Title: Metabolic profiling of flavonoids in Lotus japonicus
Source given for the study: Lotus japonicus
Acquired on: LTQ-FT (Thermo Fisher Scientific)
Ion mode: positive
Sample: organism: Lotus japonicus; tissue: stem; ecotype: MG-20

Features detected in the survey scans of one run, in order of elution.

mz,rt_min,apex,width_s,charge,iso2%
300.2029,39.81,2.2e4,6,-,-
609.2696,39.81,1.9e4,92,-,-
720.2727,39.83,3.0e4,8,1,-
377.0431,39.85,9.8e4,1304,-,-
250.2104,39.88,5.0e4,5,-,-
458.1679,39.88,3.1e4,10,-,-
294.2616,39.89,2.0e4,18,-,-
271.1857,39.91,2.6e4,14,-,-
995.4855,39.93,2.3e4,10,-,-
1124.6900,39.94,1.0e5,306,-,-
252.2180,39.94,9.6e4,24,-,-
433.0492,39.94,5.4e4,13,1,59
250.2104,39.95,5.4e4,9,-,-
500.1786,39.95,3.6e4,10,1,-
447.1307,39.95,3.1e4,11,-,-
390.1089,39.95,2.2e4,8,-,-
979.4139,39.95,2.1e4,10,1,-
300.2029,39.95,2.1e4,13,-,-
644.3160,39.97,1.0e5,8,1,-
353.1246,39.97,6.5e4,10,-,-
758.2912,39.97,5.2e4,8,1,-
763.2466,39.97,4.1e4,8,-,-
284.2079,39.97,3.9e4,16,-,-
465.1414,39.97,2.4e4,8,-,-
619.1903,39.97,2.3e4,7,-,-
505.1343,39.97,2.3e4,10,-,-
743.1203,39.97,2.2e4,10,1,57
995.9873,39.97,2.2e4,10,-,-
741.2645,39.98,1.0e5,8,1,-
649.2714,39.98,8.3e4,8,1,-
335.1140,39.98,2.2e4,11,-,-
848.3026,40.05,4.0e4,9,1,-
607.2055,40.06,6.3e4,9,1,-
756.2754,40.06,2.8e4,9,1,-
853.2586,40.06,2.0e4,8,-,-
378.0311,40.08,2.6e4,5,-,-
378.1313,40.11,8.9e4,16,1,-
667.3011,40.11,4.6e4,9,1,-
683.2962,40.11,2.1e4,9,-,-
250.2104,40.12,5.6e4,6,-,-
